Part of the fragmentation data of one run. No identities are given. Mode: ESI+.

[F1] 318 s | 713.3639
m/z 相対強度
177.0879 129
207.0984 144
261.1064 97
273.1069 23
283.1506 21
293.1323 40
305.1323 27
337.1585 563
338.1612 44
369.1845 228
381.1846 28
383.2002 21
413.2106 134
619.3013 21
651.3276 999
652.3295 175
683.3529 123
684.3556 25

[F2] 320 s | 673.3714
m/z 相対強度
163.0366 11
177.0879 999
178.0921 38
207.0985 950
208.1015 43
225.1098 12
229.1558 41
253.1399 52
269.1348 25
283.1507 410
284.1537 34
301.1611 100
329.1920 26
359.2037 16
369.2024 126
370.2047 17
377.2137 37

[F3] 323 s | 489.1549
m/z 相対強度
180.1013 17
278.9820 31
280.0493 14
293.9924 17
322.0607 12
334.9948 29
336.0031 206
337.0058 18
345.0158 93
350.0549 37
363.0260 15
374.0549 46
391.0582 24
392.0654 999
393.0682 120
419.0891 22
448.1279 570
449.1312 84

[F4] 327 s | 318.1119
m/z 相対強度
60.0445 32
113.0597 21
133.1010 35
153.0176 20
197.0441 19
211.0633 22
229.0740 29
236.0574 43
254.0690 113
272.0801 999
273.0837 60
277.0855 59
290.0905 303
295.0958 271
296.0988 23
301.1430 42
313.1062 38
318.1114 55

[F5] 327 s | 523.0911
m/z 相対強度
177.0886 30
242.0765 26
345.0043 51
346.0125 47
362.0071 147
363.0135 54
397.0238 36
402.0401 22
411.0140 96
424.0132 34
428.0196 45
439.0318 22
449.0195 18
452.0427 19
466.0232 72
467.0287 688
468.0306 91
523.0915 999

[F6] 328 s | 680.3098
m/z 相対強度
177.0878 125
207.0987 84
288.0519 102
336.0760 95
364.0712 138
412.1558 401
421.1416 148
438.1435 208
440.1881 131
442.2034 98
447.1158 94
465.1307 999
466.1330 138
483.2044 98
609.2599 674
610.2634 139
637.2914 203
680.3076 294

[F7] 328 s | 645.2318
m/z 相対強度
177.0881 25
180.1016 10
207.0984 31
278.9827 19
280.0500 13
334.9958 27
336.0030 157
337.0056 12
345.0160 62
350.0544 29
363.0270 14
374.0551 39
391.0615 14
392.0656 999
393.0686 94
419.0900 16
448.1280 787
449.1309 89

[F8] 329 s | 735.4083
m/z 相対強度
163.0721 25
177.0880 984
178.0919 40
184.0731 64
193.1199 35
207.0985 999
208.1019 55
223.1297 74
237.1089 47
253.1403 161
269.1354 38
283.1508 433
284.1534 36
301.1612 98
329.1925 142
377.2136 62
445.2155 26
475.2263 39

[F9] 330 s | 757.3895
m/z 相対強度
177.0880 232
207.0985 156
283.1503 21
305.1323 24
337.1587 820
338.1621 65
351.1742 22
369.1837 39
381.1848 151
382.1867 17
383.2013 46
397.1791 30
413.2104 56
448.1296 21
695.3522 17
725.3603 19
727.3814 25
757.3898 999

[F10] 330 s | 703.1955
m/z 相対強度
177.0880 777
178.0923 28
207.0985 717
208.1021 32
221.1141 11
223.1298 13
253.1402 55
261.1063 11
283.1508 170
301.1613 11
329.1928 20
337.1585 79
351.1741 14
381.1847 93
383.2003 25
603.2484 23
671.1680 53
703.1954 999

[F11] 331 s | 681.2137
m/z 相対強度
163.0723 369
177.0879 999
178.0918 46
207.0984 724
208.1018 35
239.1246 46
241.0049 71
253.1403 83
274.9979 48
283.1507 206
286.9978 70
317.0081 249
347.0186 56
412.1556 46
465.1306 117
541.1105 90
609.2596 100
610.2623 57

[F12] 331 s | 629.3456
m/z 相対強度
177.0879 999
178.0920 38
207.0984 975
208.1017 39
253.1402 54
269.1348 23
283.1507 528
284.1535 35
301.1611 82
315.1770 22

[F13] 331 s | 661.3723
m/z 相対強度
163.0721 42
177.0879 904
178.0921 30
207.0985 999
208.1019 52
239.1247 33
253.1402 59
269.1352 45
283.1507 659
284.1534 55
301.1611 139
302.1628 12
315.1768 67

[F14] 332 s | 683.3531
m/z 相対強度
163.0723 39
177.0879 110
207.0984 68
283.1510 17
319.0052 22
337.1585 999
338.1611 75
369.1846 218
370.1869 19
683.3530 159

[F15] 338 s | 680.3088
m/z 相対強度
177.0879 168
207.0985 89
288.0520 95
337.1378 406
363.1167 555
364.0706 135
412.1559 381
421.1406 148
438.1432 185
440.1887 112
442.2039 105
447.1180 93
465.1307 999
466.1334 132
609.2598 693
610.2629 160
637.2913 224
680.3079 276

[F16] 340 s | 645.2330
m/z 相対強度
177.0877 36
207.0984 38
278.9821 22
325.1400 84
326.1438 78
334.9940 22
336.0030 160
341.1359 14
342.1384 13
345.0158 63
350.0552 29
363.0261 15
374.0555 37
392.0654 999
393.0679 95
419.0867 19
448.1279 803
449.1310 83

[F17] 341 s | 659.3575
m/z 相対強度
163.0722 38
177.0879 966
178.0918 31
207.0984 999
208.1020 42
223.1299 11
239.1245 23
253.1402 97
269.1349 63
283.1507 496
284.1536 37
301.1612 127
302.1643 13
313.1587 13
315.1772 14
341.1350 190
342.1380 22
345.1870 11

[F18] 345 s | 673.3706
m/z 相対強度
177.0877 999
178.0918 36
207.0982 901
208.1014 43
225.1091 10
253.1399 48
269.1346 22
283.1504 399
284.1531 28
301.1608 84
329.1920 23
359.2029 15
377.2130 28

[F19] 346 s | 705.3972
m/z 相対強度
163.0720 18
177.0878 890
178.0917 37
207.0984 999
208.1019 54
253.1401 55
269.1346 31
283.1506 632
284.1536 45
301.1610 128
329.1919 31
359.2025 57
377.2130 68
437.1929 29

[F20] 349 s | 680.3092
m/z 相対強度
270.0415 90
288.0523 95
336.0758 80
364.0708 126
391.0545 70
412.1558 381
421.1404 132
438.1433 193
440.1881 119
442.2030 93
447.1177 90
465.1306 999
466.1337 123
483.2048 77
609.2597 718
610.2629 152
637.2911 229
680.3087 294

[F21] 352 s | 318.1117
m/z 相対強度
60.0445 140
153.0180 36
179.0338 46
197.0441 117
236.0577 40
246.0882 102
254.0691 117
257.1528 76
272.0799 999
273.0835 57
277.0858 59
278.1758 35
282.2782 38
290.0905 288
295.0957 275
301.1424 170
313.1065 35
318.1120 69

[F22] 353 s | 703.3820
m/z 相対強度
177.0878 991
178.0920 35
207.0984 999
208.1017 46
225.1093 14
253.1401 68
269.1348 31
283.1506 463
284.1532 33
301.1610 119
329.1922 31
359.2030 26
377.2133 61

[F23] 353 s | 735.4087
m/z 相対強度
163.0722 21
177.0880 898
178.0916 49
184.0731 157
207.0985 999
208.1017 56
253.1398 70
269.1348 47
283.1508 566
284.1541 59
301.1613 166
329.1935 37
359.2029 50
377.2134 122
392.0648 18
437.1925 15
448.1288 15

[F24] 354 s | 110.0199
m/z 相対強度
53.0388 19
55.0544 29
67.0542 94
68.0494 25
72.9371 21
77.9986 84
81.0697 41
82.0649 49
83.0489 26
86.0061 24
87.0038 999
88.0037 24
88.0230 23
92.0490 25
93.0695 15
96.0091 130
99.0132 31
110.0197 133

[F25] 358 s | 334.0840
m/z 相対強度
81.0697 25
105.0331 52
149.0594 250
150.0628 234
158.9736 75
176.9843 51
252.0302 68
257.0793 36
270.0416 593
271.0436 44
288.0521 697
289.0555 60
293.0575 999
294.0609 88
311.0681 243
316.2267 25
319.1524 35
334.0838 386

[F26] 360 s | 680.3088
m/z 相対強度
147.1164 72
270.0415 89
288.0523 88
336.0754 94
364.0706 117
412.1555 368
421.1404 123
438.1429 190
440.1881 123
442.2033 86
447.1170 91
448.1266 75
465.1304 999
466.1334 118
609.2595 701
610.2627 162
637.2913 212
680.3085 299

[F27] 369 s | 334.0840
m/z 相対強度
69.0699 29
81.0697 33
95.0853 28
109.1010 39
158.9735 79
176.9843 42
252.0300 62
257.0804 37
270.0418 662
271.0449 39
288.0523 700
289.0544 57
293.0576 999
294.0605 96
311.0680 257
312.0713 32
319.1529 24
334.0840 400

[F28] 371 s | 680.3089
m/z 相対強度
270.0419 88
288.0521 109
336.0755 103
364.0706 129
391.0548 75
412.1559 372
421.1408 140
438.1434 183
440.1878 126
442.2029 95
447.1180 95
448.1262 71
465.1307 999
466.1338 133
609.2599 662
610.2628 152
637.2914 207
680.3087 268

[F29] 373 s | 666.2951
m/z 相対強度
147.1167 86
270.0418 108
288.0525 106
398.1404 375
407.1270 121
412.1572 94
424.1278 227
426.1739 109
433.1009 108
442.2041 83
451.1154 999
452.1157 114
465.1304 193
469.1907 88
595.2454 929
596.2492 210
623.2759 294
666.2949 397

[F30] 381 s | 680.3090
m/z 相対強度
270.0419 87
288.0522 92
336.0757 103
364.0707 135
412.1558 375
421.1405 146
438.1432 202
440.1884 115
442.2027 106
447.1171 93
448.1270 76
465.1306 999
466.1334 125
483.2046 80
609.2597 777
610.2625 157
637.2913 235
680.3079 324

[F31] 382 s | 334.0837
m/z 相対強度
81.0695 25
158.9735 88
176.9843 42
252.0305 60
257.0796 26
270.0417 589
271.0449 44
285.2980 32
287.0556 27
288.0522 685
289.0557 48
293.0576 999
294.0599 81
305.1929 20
311.0681 248
312.0706 23
319.1545 27
334.0838 410

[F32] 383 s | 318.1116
m/z 相対強度
60.0446 69
107.0849 35
127.0386 45
153.0178 41
197.0446 40
207.0644 39
246.0886 43
254.0695 117
272.0800 999
273.0842 54
277.0859 70
278.1747 86
290.0904 307
295.0958 320
296.0981 32
301.1426 92
313.1070 44
318.1129 72

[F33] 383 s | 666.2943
m/z 相対強度
270.0417 85
288.0522 96
364.0712 71
398.1402 358
407.1253 143
412.1570 72
424.1281 192
426.1730 106
433.1019 103
434.1121 78
442.2031 69
451.1152 999
452.1185 113
465.1302 148
595.2450 797
596.2479 174
623.2761 216
666.2939 365

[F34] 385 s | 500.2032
m/z 相対強度
69.0698 15
95.0489 38
296.0647 999
297.0694 118
459.1765 236
460.1809 34

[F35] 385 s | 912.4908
m/z 相対強度
410.1407 232
412.1559 904
412.2799 144
430.1669 270
440.1883 148
465.1306 155
474.2581 210
475.2615 178
483.2064 145
484.2132 999
485.2179 202
501.2167 297
502.2236 681
525.2399 280
697.3094 152
769.3825 147
841.4409 382
912.4913 460

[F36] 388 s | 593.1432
m/z 相対強度
69.9679 21
78.0463 71
106.0412 237
115.9896 197
132.0569 19
136.0391 999
137.0426 28
167.0333 17
177.0657 120
219.1376 32
275.0004 19
286.9979 306
288.0004 16
289.1428 189
290.1466 19
305.0082 578
306.0109 25
421.2180 13

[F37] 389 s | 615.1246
m/z 相対強度
106.0412 16
135.0799 18
136.0392 75
177.0880 41
207.0986 29
286.9981 17
305.0084 15
311.1247 999
312.1280 115
326.9905 36
352.1504 34
615.1257 128

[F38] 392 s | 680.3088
m/z 相対強度
270.0417 91
288.0522 100
336.0756 98
364.0709 130
412.1558 374
421.1408 126
438.1433 195
440.1877 116
442.2029 96
447.1176 101
448.1268 77
465.1307 999
466.1335 135
483.2056 74
609.2598 762
610.2629 155
637.2911 232
680.3090 338

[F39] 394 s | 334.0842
m/z 相対強度
81.0691 27
123.1157 21
158.9734 74
176.9840 49
224.0356 22
252.0302 60
257.0798 37
270.0417 591
271.0443 42
287.0556 27
288.0522 680
289.0557 55
293.0576 999
294.0610 91
311.0682 258
312.0731 25
319.1543 32
334.0841 456

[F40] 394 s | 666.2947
m/z 相対強度
147.1167 68
270.0415 106
288.0520 103
398.1402 321
407.1254 142
412.1578 81
424.1275 206
426.1741 94
433.1015 85
434.1111 77
442.2029 77
451.1150 999
452.1179 99
465.1306 117
595.2449 804
596.2473 140
623.2758 250
666.2948 374

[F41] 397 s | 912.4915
m/z 相対強度
410.1398 252
412.1558 910
412.2798 136
413.1593 135
430.1667 348
440.1873 160
465.1315 160
484.2132 999
485.2180 200
501.2164 304
502.2235 682
525.2396 318
697.3099 203
769.3835 156
841.4401 445
842.4424 168
869.4717 145
912.4911 519

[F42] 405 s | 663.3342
m/z 相対強度
57.0701 11
86.0963 23
89.0595 13
124.9996 9
177.0878 11
184.0730 295
185.0770 20
239.0862 13
383.1402 20
439.2023 27
449.1213 20
495.2647 53
543.3862 152
544.3853 25
551.3282 23
593.2467 15
607.3939 15
663.3342 999

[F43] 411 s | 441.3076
m/z 相対強度
81.0698 26
95.0853 18
105.0698 28
107.0852 29
109.1009 16
119.0854 54
145.1011 32
167.0788 918
168.0826 30
178.0856 29
196.0965 56
201.1634 138
202.1660 19
281.1724 22
332.1845 23
382.2369 32
400.2473 73
441.3078 999

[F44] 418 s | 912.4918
m/z 相対強度
410.1403 235
412.1560 894
412.2808 139
413.1598 142
430.1666 336
440.1882 151
465.1307 169
484.2132 999
485.2178 218
501.2162 366
502.2236 688
525.2400 325
697.3114 200
769.3832 147
841.4407 500
842.4440 184
869.4735 168
912.4916 574

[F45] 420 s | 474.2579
m/z 相対強度
62.9818 73
77.9685 17
171.9979 17
173.0057 39
190.0835 53
214.0809 29
229.0681 230
230.0713 11
241.0679 47
268.1279 12
273.0580 189
274.0602 11
402.2011 18
403.2088 29
404.2154 40
430.2316 52
456.2473 62
474.2579 999

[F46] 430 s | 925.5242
m/z 相対強度
173.0056 18
190.0836 11
214.0808 13
229.0680 101
241.0681 27
273.0578 91
403.2079 18
404.2159 26
430.2307 28
456.2473 43
474.2577 999
475.2611 146
925.5289 18

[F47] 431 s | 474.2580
m/z 相対強度
62.9818 62
77.9685 17
171.9975 18
173.0057 41
190.0835 50
214.0808 30
229.0680 201
230.0698 11
241.0678 45
268.1277 15
273.0577 181
323.2571 17
402.1997 15
403.2076 25
404.2163 37
430.2311 41
456.2470 60
474.2576 999

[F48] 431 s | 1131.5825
m/z 相対強度
412.1556 698
430.1664 198
440.1870 153
465.1307 301
484.2130 749
485.2181 160
501.2162 230
502.2237 550
525.2397 277
609.2596 173
697.3121 222
769.3833 222
841.4405 492
842.4442 139
869.4725 179
912.4915 999
913.4940 295
1131.5784 773

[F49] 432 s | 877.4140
m/z 相対強度
336.0754 138
364.0706 252
392.0648 569
412.1553 283
421.1415 120
438.1434 608
440.1896 104
448.1276 668
465.1307 836
466.1340 125
483.2050 239
607.2444 160
609.2596 761
610.2621 171
637.2908 211
662.3000 408
680.3087 999
681.3114 254

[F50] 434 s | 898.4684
m/z 相対強度
398.1403 493
412.1563 622
432.2049 291
465.1303 518
468.2408 501
470.1974 482
484.2139 476
486.2519 999
487.2554 274
488.2065 352
502.2241 328
504.2616 308
509.2680 432
609.2599 621
680.3080 447
827.4255 464
879.5165 247
898.4799 545

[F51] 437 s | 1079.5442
m/z 相対強度
336.0755 65
364.0707 101
412.1556 347
421.1412 103
438.1429 187
440.1877 114
442.2025 90
447.1177 68
463.1479 64
465.1305 864
466.1333 102
483.2049 82
609.2595 999
610.2628 150
637.2917 299
662.2991 88
680.3086 909
681.3115 165

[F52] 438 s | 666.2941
m/z 相対強度
288.0523 74
398.1400 262
407.1245 144
412.1561 137
424.1269 193
426.1738 79
433.1022 102
434.1114 84
442.2037 70
449.1334 70
451.1148 999
452.1180 130
465.1315 91
595.2450 876
596.2480 198
623.2758 252
624.2782 70
666.2931 364

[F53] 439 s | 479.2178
m/z 相対強度
67.0541 15
95.0489 29
95.0854 42
109.1010 15
394.1670 321
395.1703 35
412.1783 999
413.1813 120
430.1888 119
431.1920 15
435.1942 445
436.1973 67
453.2057 17
456.2039 51
479.2201 40

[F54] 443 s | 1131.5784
m/z 相対強度
410.1392 132
412.1559 719
430.1665 236
440.1874 139
444.2113 121
465.1308 269
484.2131 780
501.2166 236
502.2239 572
525.2401 288
609.2616 167
697.3116 240
769.3834 273
841.4403 516
869.4727 205
912.4916 999
913.4942 221
1131.5790 878

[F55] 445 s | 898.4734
m/z 相対強度
398.1405 603
412.1569 854
416.1515 242
465.1308 744
470.1976 718
484.2134 654
486.2523 417
488.2072 459
502.2238 423
511.2240 249
609.2599 999
637.2903 270
680.3088 892
683.2963 292
827.4260 725
828.4294 252
855.4591 237
898.4764 746

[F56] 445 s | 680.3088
m/z 相対強度
270.0418 102
288.0522 105
336.0757 104
364.0707 148
412.1558 429
421.1408 150
438.1433 245
440.1881 115
442.2029 112
447.1179 124
448.1272 100
465.1306 999
466.1338 124
483.2050 96
609.2598 893
610.2631 203
637.2913 275
680.3090 456

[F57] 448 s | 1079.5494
m/z 相対強度
336.0755 62
364.0710 102
412.1556 327
421.1406 102
438.1430 194
440.1879 123
442.2031 77
447.1194 66
453.1829 62
465.1308 852
466.1343 94
483.2057 111
609.2599 999
610.2628 171
637.2922 277
662.3000 82
680.3092 903
681.3120 196

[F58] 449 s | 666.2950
m/z 相対強度
147.1165 72
270.0418 80
288.0524 77
350.0556 69
398.1404 290
407.1255 131
412.1574 118
424.1277 229
426.1754 79
433.1024 87
434.1117 87
451.1152 999
452.1178 118
465.1308 106
595.2453 985
596.2487 178
623.2758 280
666.2915 410

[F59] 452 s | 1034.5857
m/z 相対強度
364.0705 82
412.1557 277
421.1417 79
438.1435 160
440.1882 93
442.2031 85
448.1278 54
453.1822 55
465.1307 738
466.1335 65
483.2059 65
485.2223 66
609.2597 993
610.2628 154
637.2913 295
662.3001 62
680.3090 999
681.3116 158

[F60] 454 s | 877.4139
m/z 相対強度
336.0753 138
364.0705 243
392.0652 604
392.1385 115
412.1556 267
421.1400 131
438.1434 653
440.1891 115
448.1275 753
465.1308 817
483.2056 248
607.2448 162
609.2595 770
610.2632 191
637.2916 222
662.2991 416
680.3088 999
681.3119 274

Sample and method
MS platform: Q Exactive
Sample: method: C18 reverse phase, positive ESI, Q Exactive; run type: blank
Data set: Chemical and Genetic Fungal Diversity
